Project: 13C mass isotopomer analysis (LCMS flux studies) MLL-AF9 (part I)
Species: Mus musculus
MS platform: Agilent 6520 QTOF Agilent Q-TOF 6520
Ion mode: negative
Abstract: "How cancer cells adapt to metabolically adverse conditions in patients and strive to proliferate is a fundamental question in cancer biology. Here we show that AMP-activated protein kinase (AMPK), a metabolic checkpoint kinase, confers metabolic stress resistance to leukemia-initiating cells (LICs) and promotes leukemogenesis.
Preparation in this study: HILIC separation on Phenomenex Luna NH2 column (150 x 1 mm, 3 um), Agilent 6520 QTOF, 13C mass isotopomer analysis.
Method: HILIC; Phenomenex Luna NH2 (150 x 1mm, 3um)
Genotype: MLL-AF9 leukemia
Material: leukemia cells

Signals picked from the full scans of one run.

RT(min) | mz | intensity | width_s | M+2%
10.62 | 171.138 | 1.4e3 | 11 | -
10.62 | 797.549 | 1.3e3 | 37 | -
10.64 | 175.049 | 4.3e3 | 7 | -
10.64 | 205.082 | 2.2e3 | 13 | -
10.64 | 741.527 | 1.7e3 | 34 | -
10.66 | 316.061 | 1.7e3 | 7 | -
10.67 | 796.543 | 2.6e3 | 100 | -
10.67 | 768.536 | 1.9e3 | 100 | -
10.67 | 216.097 | 1.4e3 | 20 | -
10.69 | 634.245 | 1.5e3 | 36 | -
10.69 | 502.101 | 1.3e3 | 22 | -
10.71 | 236.077 | 2.0e3 | 19 | -
10.71 | 285.098 | 1.9e3 | 97 | -
10.71 | 330.084 | 1.7e3 | 6 | -
10.71 | 332.079 | 1.5e3 | 11 | -
10.71 | 235.178 | 1.2e3 | 17 | -
10.72 | 777.405 | 1.4e3 | 31 | -
10.74 | 445.130 | 1.5e3 | 24 | -
10.76 | 757.915 | 1.5e3 | 21 | -
10.77 | 288.908 | 3.0e3 | 28 | -
10.77 | 171.137 | 1.3e3 | 43 | -
10.79 | 775.903 | 2.6e3 | 26 | -
10.79 | 577.504 | 2.0e3 | 10 | -
10.79 | 292.890 | 1.5e3 | 26 | -
10.79 | 878.945 | 1.4e3 | 47 | -
10.79 | 599.234 | 1.2e3 | 29 | -
10.82 | 233.924 | 3.3e3 | 26 | -
10.84 | 877.443 | 2.5e3 | 44 | 33
10.84 | 776.904 | 2.2e3 | 40 | -
10.84 | 201.024 | 1.3e3 | 29 | -
10.86 | 286.911 | 5.7e3 | 39 | -
10.86 | 330.087 | 1.3e3 | 9 | -
10.86 | 364.888 | 1.3e3 | 26 | -
10.89 | 173.957 | 1.3e3 | 43 | -
10.89 | 758.419 | 1.3e3 | 25 | -
10.91 | 307.113 | 2.7e3 | 28 | -
10.91 | 311.910 | 1.8e3 | 82 | -
10.92 | 196.902 | 1.5e3 | 73 | -
10.94 | 877.945 | 2.2e3 | 43 | -
10.94 | 818.471 | 1.5e3 | 105 | -
10.94 | 503.094 | 1.2e3 | 7 | -
10.96 | 192.960 | 1.7e3 | 9 | -
10.96 | 780.536 | 1.5e3 | 5 | -
10.96 | 406.156 | 1.4e3 | 64 | -
11.06 | 154.880 | 1.8e3 | 52 | -
11.07 | 142.020 | 2.3e3 | 48 | -
11.07 | 997.014 | 1.3e3 | 82 | -
11.16 | 272.794 | 3.0e3 | 44 | -
11.16 | 384.717 | 1.5e3 | 36 | -
11.19 | 444.672 | 3.0e3 | 37 | -
11.19 | 442.675 | 2.7e3 | 38 | -
11.19 | 504.628 | 2.2e3 | 32 | -
11.21 | 94.925 | 5.3e3 | 47 | -
11.21 | 150.885 | 4.5e3 | 58 | -
11.21 | 324.760 | 1.8e3 | 39 | -
11.21 | 386.713 | 1.6e3 | 38 | -
11.22 | 118.969 | 2.2e3 | 45 | -
11.22 | 305.020 | 1.9e3 | 32 | -
11.22 | 223.020 | 1.9e3 | 32 | -
11.24 | 502.631 | 2.5e3 | 34 | -
11.24 | 212.837 | 1.3e3 | 46 | -
11.26 | 500.633 | 2.0e3 | 36 | -
11.26 | 562.586 | 1.8e3 | 36 | -
11.26 | 805.985 | 1.4e3 | 25 | -
11.27 | 560.590 | 2.3e3 | 35 | -
11.27 | 956.968 | 1.3e3 | 12 | -
11.27 | 330.752 | 1.2e3 | 44 | -
11.31 | 446.669 | 2.1e3 | 35 | -
11.31 | 558.592 | 1.9e3 | 32 | -
11.32 | 116.972 | 5.4e3 | 49 | -
11.32 | 152.882 | 4.3e3 | 56 | -
11.32 | 326.758 | 3.4e3 | 42 | -
11.32 | 210.841 | 2.8e3 | 47 | -
11.32 | 314.904 | 2.8e3 | 72 | -
11.34 | 299.017 | 1.5e3 | 13 | -
11.36 | 328.756 | 3.0e3 | 38 | -
11.39 | 334.126 | 3.1e3 | 15 | -
11.41 | 152.028 | 3.5e3 | 23 | -
11.41 | 208.844 | 2.1e3 | 41 | -
11.52 | 223.018 | 1.6e3 | 16 | -
11.54 | 165.039 | 4.4e3 | 12 | -
11.57 | 305.025 | 1.4e3 | 7 | -
11.61 | 274.050 | 1.4e3 | 32 | -
11.62 | 195.809 | 1.5e3 | 42 | -
11.64 | 465.156 | 2.0e3 | 35 | -
11.66 | 191.064 | 3.0e3 | 10 | -
11.67 | 327.032 | 2.4e3 | 55 | -
11.67 | 303.000 | 2.2e3 | 10 | -
11.67 | 201.024 | 1.7e3 | 59 | -
11.67 | 171.006 | 1.2e3 | 12 | -
11.72 | 179.054 | 2.2e3 | 10 | -
11.72 | 310.902 | 1.2e3 | 28 | -
11.74 | 232.093 | 1.7e3 | 10 | -
11.74 | 298.028 | 1.5e3 | 12 | -
11.74 | 331.102 | 1.3e3 | 36 | -
11.76 | 218.077 | 1.5e3 | 7 | -
11.77 | 177.039 | 1.3e3 | 7 | -
11.79 | 669.457 | 3.0e3 | 14 | -
11.79 | 465.148 | 1.7e3 | 6 | -
11.81 | 852.506 | 1.3e3 | 119 | -
11.82 | 252.055 | 1.5e3 | 6 | -
11.84 | 201.026 | 1.5e3 | 9 | -
11.86 | 1066.325 | 2.3e3 | 16 | -
11.86 | 274.052 | 1.4e3 | 21 | -
11.87 | 819.592 | 1.9e3 | 139 | -
11.91 | 465.156 | 1.9e3 | 17 | -
11.92 | 551.643 | 1.6e3 | 13 | -
11.92 | 195.811 | 1.5e3 | 26 | -
11.92 | 655.441 | 1.5e3 | 13 | -
11.94 | 329.921 | 2.3e3 | 92 | -
11.94 | 261.055 | 1.5e3 | 57 | -
11.94 | 550.643 | 1.4e3 | 15 | -
11.94 | 312.111 | 1.4e3 | 7 | -
11.94 | 746.515 | 1.3e3 | 40 | -
11.96 | 580.514 | 1.3e3 | 61 | -
12.01 | 501.098 | 1.4e3 | 48 | -
12.02 | 641.424 | 1.3e3 | 13 | -
12.04 | 259.920 | 5.0e3 | 134 | -
12.04 | 313.907 | 2.4e3 | 72 | -
12.04 | 328.057 | 2.0e3 | 8 | -
12.06 | 326.061 | 5.4e3 | 7 | -
12.07 | 327.036 | 2.1e3 | 17 | -
12.11 | 276.931 | 3.8e3 | 128 | -
12.12 | 310.899 | 1.5e3 | 13 | -
12.12 | 248.043 | 1.4e3 | 47 | -
12.12 | 380.904 | 1.3e3 | 74 | -
12.14 | 818.588 | 3.1e3 | 174 | -
12.14 | 192.958 | 2.6e3 | 128 | -
12.14 | 331.095 | 1.4e3 | 8 | -
12.14 | 173.955 | 1.3e3 | 13 | -
12.16 | 331.918 | 2.6e3 | 126 | -
12.17 | 198.954 | 2.5e3 | 129 | -
12.19 | 310.902 | 1.4e3 | 57 | -
12.21 | 260.918 | 3.6e3 | 127 | -
12.21 | 173.957 | 1.3e3 | 20 | -
12.22 | 364.888 | 1.5e3 | 87 | -
12.24 | 452.166 | 3.5e3 | 10 | -
12.24 | 196.903 | 1.7e3 | 86 | -
12.26 | 332.915 | 3.9e3 | 137 | -
12.27 | 266.804 | 1.4e3 | 9 | -
12.29 | 324.091 | 2.1e3 | 13 | -
12.31 | 314.905 | 3.7e3 | 94 | -
12.32 | 234.922 | 3.0e3 | 63 | -
12.32 | 285.093 | 1.3e3 | 14 | -
12.34 | 283.066 | 3.2e3 | 9 | -
12.34 | 391.025 | 1.5e3 | 10 | -
12.34 | 151.026 | 1.3e3 | 8 | -
12.36 | 820.571 | 1.8e3 | 45 | -
12.36 | 391.022 | 1.7e3 | 10 | -
12.36 | 243.061 | 1.6e3 | 8 | -
12.36 | 174.955 | 1.5e3 | 41 | -
12.39 | 274.053 | 2.1e3 | 11 | -
12.39 | 292.890 | 1.9e3 | 86 | -
12.39 | 248.044 | 1.4e3 | 13 | -
12.41 | 261.055 | 1.7e3 | 27 | -
12.42 | 267.071 | 3.0e3 | 9 | -
12.42 | 637.211 | 2.1e3 | 86 | -
12.42 | 585.363 | 1.8e3 | 16 | -
12.42 | 797.550 | 1.5e3 | 114 | -
12.44 | 330.078 | 1.4e3 | 24 | -
12.46 | 113.024 | 2.2e3 | 8 | -
12.46 | 306.077 | 1.4e3 | 11 | -
12.46 | 131.036 | 1.3e3 | 7 | -
12.47 | 330.083 | 1.4e3 | 30 | -
12.47 | 347.086 | 1.4e3 | 20 | -
12.49 | 311.910 | 2.3e3 | 78 | -
12.49 | 133.013 | 1.5e3 | 7 | -
12.49 | 522.113 | 1.4e3 | 51 | -
12.49 | 579.077 | 1.4e3 | 79 | -
12.51 | 331.102 | 2.0e3 | 37 | -
12.51 | 274.140 | 1.5e3 | 17 | -
12.51 | 764.532 | 1.3e3 | 36 | -
12.54 | 465.145 | 1.8e3 | 9 | -
12.56 | 329.922 | 1.6e3 | 33 | -
12.57 | 211.078 | 1.3e3 | 14 | -
12.61 | 96.020 | 2.1e3 | 9 | -
12.61 | 529.171 | 1.6e3 | 22 | -
12.62 | 174.106 | 4.3e3 | 29 | -
12.62 | 796.546 | 3.3e3 | 152 | -
12.62 | 335.063 | 2.2e3 | 12 | -
12.66 | 470.251 | 1.4e3 | 12 | -
12.67 | 209.079 | 3.2e3 | 36 | -
12.67 | 388.130 | 1.9e3 | 35 | -
12.71 | 249.030 | 4.1e3 | 7 | -
12.71 | 470.253 | 1.4e3 | 66 | -
12.72 | 128.893 | 2.5e3 | 54 | -
12.72 | 501.098 | 1.3e3 | 22 | -
12.74 | 557.330 | 1.7e3 | 8 | -
12.76 | 201.024 | 2.3e3 | 72 | -
12.76 | 347.092 | 1.4e3 | 9 | -
12.77 | 233.923 | 3.5e3 | 83 | -
12.77 | 345.088 | 3.3e3 | 49 | -
12.77 | 795.550 | 3.1e3 | 163 | -
12.77 | 231.061 | 2.0e3 | 31 | -
12.77 | 211.077 | 1.4e3 | 18 | -
12.77 | 317.096 | 1.3e3 | 14 | -
12.79 | 249.033 | 4.2e3 | 10 | -
12.79 | 146.865 | 4.2e3 | 101 | -
12.79 | 161.841 | 2.0e3 | 45 | -
12.79 | 159.844 | 2.0e3 | 55 | -
12.79 | 173.956 | 1.6e3 | 33 | -
12.79 | 174.990 | 1.4e3 | 19 | -
12.79 | 503.274 | 1.2e3 | 12 | -
12.81 | 210.931 | 5.3e3 | 69 | -
12.81 | 144.869 | 4.6e3 | 88 | -
12.82 | 130.888 | 2.8e3 | 58 | -
12.82 | 136.937 | 2.3e3 | 12 | -
12.84 | 136.935 | 2.7e3 | 53 | -
12.84 | 313.908 | 2.5e3 | 22 | -
12.84 | 209.933 | 1.6e3 | 49 | -
12.84 | 515.282 | 1.3e3 | 9 | -
12.84 | 126.904 | 1.2e3 | 31 | -
12.86 | 274.050 | 2.6e3 | 63 | -
12.86 | 214.913 | 2.3e3 | 54 | -
12.86 | 148.862 | 1.8e3 | 80 | -
12.86 | 207.069 | 1.5e3 | 24 | -
12.87 | 335.901 | 2.0e3 | 53 | -
12.87 | 194.046 | 1.9e3 | 8 | -
12.89 | 487.279 | 1.6e3 | 48 | -
12.89 | 399.051 | 1.6e3 | 62 | -
12.89 | 326.034 | 1.4e3 | 43 | -
12.91 | 327.031 | 2.7e3 | 46 | -
12.91 | 764.522 | 1.3e3 | 13 | -
12.94 | 271.158 | 1.3e3 | 20 | -
12.96 | 211.969 | 4.7e3 | 9 | -
12.96 | 618.234 | 2.4e3 | 41 | -
12.96 | 819.588 | 1.3e3 | 19 | -
12.97 | 205.955 | 5.8e3 | 9 | -
12.97 | 154.012 | 3.7e3 | 7 | -
12.97 | 891.608 | 1.6e3 | 11 | 39
12.97 | 670.222 | 1.4e3 | 50 | -
12.97 | 458.036 | 1.3e3 | 4 | -
12.99 | 71.014 | 5.4e3 | 9 | -
12.99 | 309.029 | 4.7e3 | 7 | -
12.99 | 207.953 | 2.3e3 | 9 | -
12.99 | 213.967 | 2.2e3 | 8 | -
12.99 | 436.049 | 1.9e3 | 6 | -
12.99 | 117.011 | 1.9e3 | 9 | -
13.01 | 259.125 | 1.5e3 | 9 | -
13.04 | 323.045 | 4.2e3 | 7 | -
13.11 | 522.066 | 1.8e3 | 9 | -
13.11 | 354.029 | 1.4e3 | 9 | -
13.12 | 359.044 | 5.5e3 | 11 | -
13.12 | 188.000 | 1.9e3 | 12 | -
13.12 | 244.011 | 1.7e3 | 10 | -
13.12 | 207.004 | 1.3e3 | 10 | -
13.12 | 319.091 | 1.3e3 | 10 | -
13.12 | 208.007 | 1.3e3 | 14 | -
13.14 | 905.621 | 1.7e3 | 13 | 34
13.14 | 375.018 | 1.4e3 | 9 | -
13.16 | 150.057 | 4.2e3 | 11 | -
13.16 | 227.984 | 3.3e3 | 12 | -
13.16 | 355.036 | 1.6e3 | 11 | -
13.17 | 361.051 | 1.4e3 | 10 | -
13.22 | 221.969 | 3.1e3 | 16 | -
13.22 | 174.105 | 1.4e3 | 33 | -
13.24 | 507.080 | 1.2e3 | 7 | -
13.29 | 574.497 | 1.8e3 | 10 | -
13.31 | 444.237 | 1.4e3 | 10 | -
13.32 | 521.108 | 5.0e3 | 74 | -
13.32 | 635.219 | 3.8e3 | 39 | -
13.32 | 399.051 | 2.2e3 | 76 | -
13.32 | 637.215 | 1.9e3 | 61 | -
13.32 | 422.111 | 1.3e3 | 11 | -
13.34 | 574.494 | 2.1e3 | 32 | -
13.34 | 331.914 | 1.3e3 | 16 | -
13.36 | 445.131 | 1.5e3 | 33 | -
13.37 | 210.930 | 3.3e3 | 8 | -
13.37 | 331.103 | 2.7e3 | 70 | -
13.37 | 271.155 | 1.8e3 | 30 | -
13.39 | 520.111 | 3.7e3 | 73 | -
13.39 | 248.042 | 1.4e3 | 14 | -
13.41 | 444.132 | 3.5e3 | 75 | -
13.41 | 304.062 | 1.4e3 | 31 | -
13.41 | 333.105 | 1.4e3 | 8 | -
13.42 | 662.100 | 4.8e3 | 10 | -
13.42 | 328.039 | 1.9e3 | 13 | -
13.42 | 579.074 | 1.5e3 | 54 | -
13.42 | 330.083 | 1.4e3 | 22 | -
13.42 | 820.568 | 1.4e3 | 63 | -
13.44 | 576.029 | 5.9e3 | 10 | 48
13.44 | 260.022 | 3.0e3 | 10 | -
13.44 | 698.077 | 2.5e3 | 10 | -
13.44 | 543.064 | 2.5e3 | 10 | -
13.44 | 544.067 | 2.3e3 | 9 | -
13.44 | 283.263 | 2.1e3 | 60 | -
13.44 | 195.031 | 2.0e3 | 11 | -
13.44 | 126.903 | 1.4e3 | 73 | -
13.44 | 288.065 | 1.4e3 | 17 | -
13.44 | 372.133 | 1.2e3 | 64 | -
13.46 | 271.100 | 1.6e3 | 8 | -
13.46 | 389.124 | 1.3e3 | 23 | -
13.47 | 249.032 | 5.1e3 | 46 | -
13.47 | 545.060 | 4.1e3 | 9 | -
13.47 | 487.098 | 2.6e3 | 9 | -
13.47 | 376.120 | 1.7e3 | 9 | -
13.47 | 517.268 | 1.2e3 | 42 | -
13.49 | 428.025 | 2.3e3 | 7 | -
13.49 | 529.290 | 1.5e3 | 14 | -
13.49 | 376.125 | 1.4e3 | 9 | -
13.49 | 488.260 | 1.3e3 | 6 | -
13.51 | 423.091 | 1.6e3 | 15 | -
13.51 | 522.111 | 1.6e3 | 74 | -
13.51 | 329.922 | 1.4e3 | 16 | -
13.52 | 390.129 | 1.3e3 | 29 | -
13.54 | 918.334 | 1.4e3 | 8 | -
13.56 | 271.104 | 2.3e3 | 9 | -
13.56 | 276.049 | 1.3e3 | 58 | -
13.56 | 515.149 | 1.3e3 | 53 | -
13.56 | 513.288 | 1.3e3 | 25 | -
13.57 | 1051.531 | 1.5e3 | 9 | -
13.59 | 134.893 | 2.5e3 | 45 | -
13.59 | 207.068 | 1.6e3 | 57 | -
13.62 | 401.045 | 1.3e3 | 22 | -
13.62 | 486.249 | 1.3e3 | 29 | -
13.64 | 196.903 | 1.8e3 | 39 | -
13.66 | 423.094 | 1.4e3 | 33 | -
13.67 | 261.053 | 1.6e3 | 8 | -
13.71 | 330.078 | 1.5e3 | 7 | -
13.74 | 380.904 | 1.5e3 | 13 | -
13.74 | 270.939 | 1.5e3 | 15 | -
13.76 | 276.931 | 4.3e3 | 47 | -
13.77 | 313.908 | 2.2e3 | 44 | -
13.77 | 337.897 | 2.0e3 | 34 | -
13.77 | 214.912 | 1.9e3 | 12 | -
13.77 | 174.954 | 1.8e3 | 33 | -
13.77 | 317.094 | 1.4e3 | 15 | -
13.77 | 177.023 | 1.3e3 | 11 | -
13.79 | 260.918 | 3.8e3 | 50 | -
13.81 | 314.905 | 3.9e3 | 43 | -
13.81 | 529.286 | 1.6e3 | 70 | -
13.82 | 210.932 | 5.6e3 | 47 | -
13.82 | 335.901 | 1.8e3 | 39 | -
13.84 | 332.915 | 3.7e3 | 35 | -
13.84 | 694.892 | 2.4e3 | 9 | -
13.84 | 712.880 | 1.6e3 | 10 | -
13.86 | 378.132 | 4.2e3 | 8 | -
13.87 | 136.935 | 2.5e3 | 48 | -
13.89 | 253.048 | 2.4e3 | 7 | -
13.89 | 214.915 | 2.1e3 | 27 | -
13.89 | 489.271 | 1.4e3 | 35 | -
13.91 | 159.844 | 2.8e3 | 40 | -
13.91 | 338.895 | 1.4e3 | 24 | -
13.94 | 144.868 | 5.0e3 | 73 | -
13.94 | 234.922 | 2.7e3 | 40 | -
13.94 | 311.910 | 2.3e3 | 39 | -
13.94 | 173.957 | 1.6e3 | 58 | -
13.96 | 259.920 | 5.4e3 | 47 | -
13.96 | 288.907 | 2.0e3 | 9 | -
13.97 | 233.923 | 2.6e3 | 38 | -
13.97 | 903.462 | 2.5e3 | 38 | -
14.01 | 128.892 | 5.8e3 | 31 | -
14.01 | 286.911 | 4.5e3 | 40 | -
14.01 | 162.838 | 2.3e3 | 115 | -
14.01 | 292.890 | 1.4e3 | 13 | -
14.02 | 501.264 | 2.0e3 | 75 | -
14.02 | 1087.033 | 1.3e3 | 24 | -
14.04 | 161.841 | 3.2e3 | 41 | -
14.04 | 132.885 | 2.9e3 | 30 | -
14.04 | 209.933 | 1.7e3 | 35 | -
14.04 | 364.117 | 1.5e3 | 10 | -
14.04 | 1086.024 | 1.5e3 | 12 | -
14.06 | 195.034 | 1.6e3 | 19 | -
14.06 | 343.094 | 1.4e3 | 9 | -
14.07 | 636.234 | 2.8e3 | 77 | -
14.07 | 670.222 | 2.3e3 | 76 | -
14.07 | 358.154 | 1.3e3 | 69 | -
14.09 | 429.056 | 2.6e3 | 7 | -
14.09 | 192.957 | 2.2e3 | 60 | -
14.09 | 174.955 | 2.1e3 | 21 | -
14.09 | 380.905 | 1.7e3 | 33 | -
14.09 | 489.272 | 1.7e3 | 25 | -
14.11 | 470.254 | 2.8e3 | 67 | -
14.11 | 198.953 | 2.1e3 | 41 | -
14.12 | 634.245 | 5.6e3 | 85 | -
14.12 | 1086.035 | 1.8e3 | 10 | -
14.12 | 174.990 | 1.5e3 | 48 | -
14.14 | 146.866 | 4.9e3 | 76 | -
14.14 | 329.921 | 2.6e3 | 45 | -
14.14 | 201.024 | 2.1e3 | 74 | -
14.14 | 304.113 | 1.3e3 | 9 | -
14.16 | 618.234 | 3.0e3 | 89 | -
14.16 | 192.957 | 2.2e3 | 27 | -
14.16 | 270.938 | 2.0e3 | 28 | -
14.16 | 515.280 | 1.8e3 | 80 | -
14.16 | 472.247 | 1.5e3 | 74 | -
14.16 | 637.224 | 1.4e3 | 27 | -
14.16 | 517.267 | 1.4e3 | 25 | -
14.16 | 415.176 | 1.3e3 | 63 | -
14.17 | 160.841 | 2.5e3 | 82 | -
14.17 | 672.222 | 1.5e3 | 60 | -
14.17 | 174.986 | 1.4e3 | 18 | -
14.17 | 635.346 | 1.4e3 | 27 | -
14.17 | 288.069 | 1.4e3 | 11 | -
14.19 | 195.032 | 2.0e3 | 58 | -
14.19 | 148.863 | 1.9e3 | 61 | -
14.19 | 317.094 | 1.7e3 | 28 | -
14.19 | 488.268 | 1.2e3 | 35 | -
14.21 | 347.093 | 2.0e3 | 68 | -
14.21 | 503.270 | 1.9e3 | 74 | -
